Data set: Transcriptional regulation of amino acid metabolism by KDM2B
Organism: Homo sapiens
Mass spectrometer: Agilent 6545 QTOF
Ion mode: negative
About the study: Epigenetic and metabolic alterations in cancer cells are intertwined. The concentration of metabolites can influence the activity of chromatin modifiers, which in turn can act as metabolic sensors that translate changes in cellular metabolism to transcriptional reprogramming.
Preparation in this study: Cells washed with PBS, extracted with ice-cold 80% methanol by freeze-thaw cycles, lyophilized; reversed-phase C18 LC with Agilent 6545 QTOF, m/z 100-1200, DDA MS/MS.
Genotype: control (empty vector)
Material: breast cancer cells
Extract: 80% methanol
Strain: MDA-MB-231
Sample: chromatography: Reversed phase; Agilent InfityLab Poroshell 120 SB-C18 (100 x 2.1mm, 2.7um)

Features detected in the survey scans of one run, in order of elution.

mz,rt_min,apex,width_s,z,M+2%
259.1549,11.99,9.1e4,6,1,-
215.1282,11.99,8.2e4,6,-,-
310.9950,11.99,5.6e4,25,-,-
293.1505,12.00,1.9e5,4,-,-
503.2142,12.00,1.1e5,4,1,-
312.9908,12.00,6.6e4,11,-,-
186.9976,12.00,5.9e4,43,-,-
343.1586,12.00,5.1e4,7,-,-
242.9852,12.00,4.4e4,9,-,-
339.1556,12.01,1.3e5,5,1,-
435.0280,12.01,7.1e4,60,-,-
329.1896,12.01,6.7e4,5,1,-
369.0348,12.02,1.8e5,12,-,-
343.0030,12.02,1.7e5,25,-,-
541.0145,12.02,4.5e4,3,-,-
326.9887,12.03,3.0e5,75,-,-
339.0080,12.03,1.6e5,135,-,-
371.0147,12.03,1.4e5,113,-,-
271.0009,12.03,1.1e5,12,1,-
347.0132,12.03,6.8e4,18,-,-
206.0164,12.03,4.9e4,2,-,-
401.0047,12.04,1.9e5,90,-,-
283.0005,12.04,1.3e5,74,-,-
317.0226,12.04,9.1e4,23,-,-
461.0067,12.04,7.2e4,16,-,-
489.0378,12.04,5.1e4,39,1,-
139.0000,12.04,4.1e4,71,-,-
173.0269,12.05,9.2e4,6,-,-
413.0048,12.06,8.0e4,5,-,-
96.9586,12.07,3.8e5,42,-,-
253.0101,12.08,5.6e4,10,-,-
251.0925,12.09,2.4e5,5,1,-
299.0120,12.09,5.8e4,66,-,-
284.9962,12.09,1.0e5,131,-,-
406.0204,12.09,4.6e4,96,-,-
269.0849,12.11,1.9e5,6,1,-
242.9429,12.11,3.9e4,3,-,-
259.1549,12.14,3.0e5,5,1,-
320.9983,12.14,1.6e5,38,-,-
245.0016,12.14,1.0e5,19,-,-
279.0062,12.14,6.1e4,6,-,-
491.0175,12.14,5.1e4,83,-,-
505.0125,12.14,3.8e4,5,-,-
287.1503,12.15,1.9e5,5,1,-
368.9991,12.16,1.5e5,4,-,-
463.0225,12.16,1.3e5,135,-,-
397.0297,12.16,1.2e5,121,-,-
413.0246,12.16,9.5e4,18,-,-
406.9966,12.16,8.5e4,8,-,-
222.0846,12.16,6.5e4,4,-,-
215.0415,12.16,4.4e4,8,-,-
224.9943,12.17,4.9e4,20,-,-
206.0494,12.19,5.3e4,14,-,-
369.0348,12.20,1.6e5,15,-,-
435.0281,12.20,7.9e4,4,-,-
403.0209,12.21,1.1e5,13,-,-
344.9965,12.21,9.1e4,26,-,-
289.0083,12.21,8.0e4,49,-,-
489.0214,12.21,6.2e4,5,-,-
312.9908,12.21,6.1e4,5,-,-
519.0108,12.21,4.7e4,60,-,-
521.0439,12.21,3.8e4,12,-,-
853.5189,12.21,3.7e4,5,-,-
162.9814,12.22,6.9e4,64,-,-
228.9895,12.23,4.5e4,40,-,-
241.1445,12.24,9.8e4,4,-,-
272.1865,12.25,8.7e4,5,-,-
415.0211,12.25,1.6e5,137,-,-
411.0462,12.25,7.8e4,37,-,-
282.9826,12.27,1.8e5,10,1,-
368.9993,12.27,1.6e5,8,-,-
399.0258,12.27,1.0e5,8,-,-
269.0020,12.28,4.8e4,9,-,-
370.9605,12.29,2.9e5,4,1,-
328.9878,12.29,1.2e5,8,-,-
252.9894,12.29,4.1e4,12,-,-
402.0443,12.31,4.0e4,59,-,-
311.0126,12.32,5.4e4,5,-,-
206.0164,12.33,5.5e4,9,-,-
273.1709,12.34,7.2e4,8,-,-
356.9992,12.35,2.4e5,40,-,-
407.0159,12.35,9.1e4,11,-,-
405.0160,12.37,3.7e5,120,-,-
271.1555,12.37,1.3e5,5,1,-
367.0194,12.37,1.2e5,106,1,-
449.0059,12.37,1.1e5,100,1,-
251.0538,12.37,6.6e4,20,-,-
344.9793,12.38,1.4e5,5,-,-
329.0040,12.38,9.6e4,47,-,-
401.0883,12.39,3.1e5,3,1,-
280.9830,12.39,1.3e5,10,-,-
313.0102,12.39,6.9e4,17,-,-
268.9854,12.41,1.2e5,6,1,-
349.0114,12.41,6.5e4,11,-,-
521.0435,12.41,3.8e4,11,-,-
310.9945,12.42,4.5e4,3,-,-
459.0471,12.44,5.7e4,3,-,-
288.9916,12.45,8.2e4,8,-,-
491.0172,12.45,5.2e4,4,-,-
541.0503,12.45,5.0e4,31,-,-
224.9943,12.45,4.4e4,26,-,-
229.0086,12.45,4.1e4,10,-,-
335.0131,12.46,1.4e5,160,-,-
194.0296,12.46,3.7e4,85,-,-
243.0054,12.48,4.5e4,23,-,-
240.9899,12.49,1.7e5,13,-,-
473.1920,12.49,1.7e5,11,1,8
321.0570,12.49,1.2e5,3,-,-
295.0003,12.49,8.8e4,94,-,-
213.1487,12.49,8.6e4,4,1,-
380.9984,12.49,7.5e4,7,-,-
238.0715,12.49,7.2e4,7,-,-
207.0459,12.49,6.1e4,46,-,-
287.1504,12.49,4.3e4,9,-,-
417.2137,12.50,1.0e5,5,-,-
489.0375,12.50,5.6e4,20,-,-
365.0040,12.51,8.6e4,3,-,-
283.0005,12.51,8.0e4,49,-,-
281.1428,12.51,7.8e4,4,-,-
565.0319,12.51,4.0e4,41,-,-
453.0158,12.52,1.9e5,7,1,-
192.9281,12.52,5.9e4,30,-,-
305.1504,12.52,5.0e4,3,-,-
102.9553,12.53,2.0e5,345,-,-
351.1566,12.53,9.3e4,4,1,-
369.0348,12.55,1.6e5,9,-,-
449.0238,12.55,1.1e5,4,-,-
551.0163,12.55,4.5e4,34,-,-
541.0148,12.55,4.2e4,7,-,-
495.0282,12.56,1.1e5,110,-,-
199.1330,12.56,1.1e5,5,1,-
269.1393,12.56,7.6e4,5,1,-
379.0010,12.57,1.9e5,77,-,-
297.1342,12.57,5.6e4,5,-,-
569.0456,12.57,4.1e4,13,-,-
459.0470,12.59,5.6e4,7,-,-
186.9976,12.59,5.4e4,14,-,-
360.9941,12.60,1.8e5,12,-,-
417.2140,12.60,1.2e5,4,1,-
332.9982,12.60,1.2e5,58,-,-
371.0147,12.60,1.1e5,13,-,-
399.0087,12.60,1.1e5,19,-,-
449.0058,12.60,1.1e5,8,-,-
311.1324,12.60,5.7e4,9,-,-
491.0335,12.60,5.0e4,4,1,-
512.2694,12.60,4.1e4,8,1,-
274.9763,12.61,3.7e5,5,-,-
353.0038,12.61,1.7e5,144,1,-
346.9951,12.61,1.6e5,19,-,-
320.9984,12.61,1.3e5,6,-,-
425.0252,12.61,7.6e4,96,-,-
338.9885,12.62,1.7e5,18,-,-
406.9959,12.62,1.1e5,70,-,-
393.0174,12.62,1.1e5,62,-,-
344.9793,12.62,1.1e5,9,-,-
583.0230,12.62,4.3e4,42,1,-
368.9987,12.64,1.4e5,10,-,-
347.2434,12.64,4.5e4,5,-,-
286.2020,12.64,3.9e4,5,-,-
464.1865,12.65,6.3e4,5,1,-
163.0386,12.65,4.8e4,8,-,-
553.0133,12.65,4.3e4,26,-,-
201.1126,12.66,6.0e4,4,-,-
523.0234,12.67,5.6e4,72,-,-
187.0425,12.67,4.2e4,7,-,-
312.9907,12.68,8.1e4,48,-,-
259.1549,12.68,8.0e4,5,-,-
871.4956,12.68,6.2e4,5,1,48
310.9942,12.68,6.1e4,37,-,-
549.0013,12.68,4.6e4,18,-,-
491.0334,12.69,5.5e4,9,-,-
431.0324,12.70,9.5e4,8,-,-
374.9900,12.72,1.6e5,55,-,-
288.9916,12.72,8.0e4,4,-,-
201.1490,12.72,6.2e4,3,-,-
244.9849,12.73,6.3e4,41,-,-
303.1815,12.73,4.7e4,6,-,-
272.1866,12.74,8.9e4,4,-,-
523.0598,12.74,4.2e4,3,-,-
209.1538,12.76,7.4e4,4,-,-
244.0014,12.76,5.3e4,8,-,-
863.4317,12.76,4.4e4,4,1,-
298.9933,12.77,1.3e5,9,-,-
325.0090,12.77,1.2e5,82,-,-
331.0007,12.77,8.5e4,12,-,-
517.0311,12.80,7.0e4,37,-,-
376.9849,12.81,1.5e5,32,-,-
506.1781,12.81,4.3e4,10,1,-
301.1657,12.81,3.9e4,9,-,-
297.1469,12.82,7.4e4,7,-,-
252.9897,12.82,4.3e4,13,-,-
285.1704,12.82,4.2e4,7,-,-
199.0160,12.83,5.7e4,5,-,-
477.0377,12.84,9.3e4,106,-,-
509.0431,12.84,7.0e4,7,-,-
206.0494,12.84,6.4e4,24,-,-
96.9585,12.86,3.6e5,15,-,-
419.0326,12.86,2.3e5,134,-,-
389.0050,12.86,1.4e5,155,-,-
541.0504,12.86,6.8e4,36,-,-
